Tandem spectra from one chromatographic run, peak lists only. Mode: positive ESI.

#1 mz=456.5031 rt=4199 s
{"mz": 438.370, "i": 1.6}  {"mz": 330.403, "i": 2.7}  {"mz": 303.139, "i": 2.4}  {"mz": 302.357, "i": 100.0}  {"mz": 300.371, "i": 27.3}

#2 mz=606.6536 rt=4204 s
{"mz": 589.795, "i": 6.5}  {"mz": 588.830, "i": 100.0}  {"mz": 587.843, "i": 7.2}

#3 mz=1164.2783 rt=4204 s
{"mz": 584.649, "i": 14.8}  {"mz": 583.647, "i": 64.0}  {"mz": 582.644, "i": 100.0}  {"mz": 581.641, "i": 68.5}  {"mz": 580.638, "i": 14.5}
{"mz": 565.636, "i": 4.6}  {"mz": 564.634, "i": 6.6}  {"mz": 563.631, "i": 5.1}  {"mz": 325.365, "i": 8.1}  {"mz": 324.362, "i": 3.8}
{"mz": 298.337, "i": 3.7}  {"mz": 297.334, "i": 7.2}  {"mz": 296.331, "i": 4.8}  {"mz": 269.302, "i": 3.8}

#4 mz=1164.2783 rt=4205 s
{"mz": 1164.272, "i": 3.9}  {"mz": 1146.194, "i": 1.3}  {"mz": 584.844, "i": 18.2}  {"mz": 583.737, "i": 68.2}  {"mz": 582.780, "i": 100.0}
{"mz": 581.845, "i": 69.2}  {"mz": 580.848, "i": 17.3}

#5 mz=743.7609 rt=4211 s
{"mz": 725.884, "i": 100.0}  {"mz": 724.986, "i": 6.7}  {"mz": 707.940, "i": 7.9}  {"mz": 685.862, "i": 7.1}  {"mz": 645.807, "i": 5.5}
{"mz": 561.663, "i": 5.6}  {"mz": 491.562, "i": 5.5}  {"mz": 421.485, "i": 6.0}  {"mz": 393.426, "i": 5.9}  {"mz": 379.438, "i": 5.8}
{"mz": 365.396, "i": 6.5}  {"mz": 351.387, "i": 5.9}  {"mz": 323.360, "i": 5.7}  {"mz": 309.364, "i": 5.4}

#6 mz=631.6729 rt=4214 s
{"mz": 614.746, "i": 7.9}  {"mz": 613.751, "i": 100.0}  {"mz": 561.758, "i": 7.9}  {"mz": 547.657, "i": 11.7}  {"mz": 533.612, "i": 7.6}
{"mz": 519.666, "i": 11.1}  {"mz": 505.667, "i": 9.0}  {"mz": 477.556, "i": 12.5}  {"mz": 449.541, "i": 9.5}  {"mz": 435.528, "i": 8.0}
{"mz": 421.454, "i": 10.4}  {"mz": 379.409, "i": 10.3}  {"mz": 351.433, "i": 7.1}  {"mz": 151.090, "i": 8.8}

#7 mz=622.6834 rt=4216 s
{"mz": 605.845, "i": 17.8}  {"mz": 604.755, "i": 36.9}  {"mz": 592.811, "i": 3.6}  {"mz": 426.473, "i": 6.3}  {"mz": 356.407, "i": 100.0}
{"mz": 354.409, "i": 14.2}  {"mz": 338.420, "i": 22.7}  {"mz": 328.382, "i": 7.2}  {"mz": 323.397, "i": 17.4}  {"mz": 310.332, "i": 5.3}
{"mz": 300.343, "i": 69.8}  {"mz": 298.309, "i": 10.5}  {"mz": 282.333, "i": 15.4}  {"mz": 267.278, "i": 15.6}

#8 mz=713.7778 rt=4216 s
{"mz": 695.733, "i": 2.5}  {"mz": 582.644, "i": 100.0}  {"mz": 581.641, "i": 38.3}  {"mz": 580.638, "i": 5.2}  {"mz": 137.132, "i": 1.0}
{"mz": 133.141, "i": 5.7}  {"mz": 132.138, "i": 17.4}  {"mz": 123.117, "i": 2.7}  {"mz": 111.117, "i": 1.2}  {"mz": 109.101, "i": 2.1}
{"mz": 97.101, "i": 1.4}  {"mz": 95.085, "i": 1.1}

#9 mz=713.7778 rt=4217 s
{"mz": 696.810, "i": 1.3}  {"mz": 695.841, "i": 6.1}  {"mz": 694.900, "i": 2.5}  {"mz": 583.433, "i": 3.2}  {"mz": 582.737, "i": 100.0}
{"mz": 581.835, "i": 93.8}  {"mz": 580.904, "i": 15.6}

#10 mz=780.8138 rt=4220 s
{"mz": 763.913, "i": 36.3}  {"mz": 762.922, "i": 100.0}  {"mz": 762.191, "i": 19.0}  {"mz": 745.848, "i": 34.3}  {"mz": 722.795, "i": 12.2}
{"mz": 721.657, "i": 40.5}  {"mz": 715.882, "i": 14.9}  {"mz": 697.913, "i": 10.2}  {"mz": 639.722, "i": 26.8}  {"mz": 509.658, "i": 10.8}
{"mz": 420.416, "i": 9.9}  {"mz": 392.387, "i": 32.6}  {"mz": 389.367, "i": 13.8}  {"mz": 183.947, "i": 12.6}

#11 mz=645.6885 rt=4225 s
{"mz": 627.826, "i": 100.0}  {"mz": 589.816, "i": 13.4}  {"mz": 575.682, "i": 16.2}  {"mz": 561.745, "i": 13.0}  {"mz": 547.713, "i": 17.3}
{"mz": 533.634, "i": 14.3}  {"mz": 519.737, "i": 17.0}  {"mz": 477.574, "i": 15.8}  {"mz": 463.504, "i": 15.4}  {"mz": 435.508, "i": 14.1}
{"mz": 421.456, "i": 13.0}  {"mz": 393.459, "i": 12.3}  {"mz": 379.415, "i": 10.9}  {"mz": 337.410, "i": 10.4}

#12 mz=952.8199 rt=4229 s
{"mz": 935.940, "i": 100.0}  {"mz": 934.955, "i": 42.2}  {"mz": 917.953, "i": 5.0}  {"mz": 679.692, "i": 4.7}  {"mz": 678.692, "i": 4.0}
{"mz": 653.654, "i": 23.0}  {"mz": 652.691, "i": 25.2}  {"mz": 651.686, "i": 9.7}  {"mz": 605.669, "i": 17.2}  {"mz": 604.674, "i": 25.5}
{"mz": 603.653, "i": 11.8}  {"mz": 602.648, "i": 3.6}  {"mz": 578.678, "i": 4.6}  {"mz": 577.665, "i": 3.8}

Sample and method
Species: Homo sapiens
Instrument: LTQ Orbitrap Velos
Treatment: mock infection (control)
Time: 24 h
Material: primary lung fibroblasts
Method: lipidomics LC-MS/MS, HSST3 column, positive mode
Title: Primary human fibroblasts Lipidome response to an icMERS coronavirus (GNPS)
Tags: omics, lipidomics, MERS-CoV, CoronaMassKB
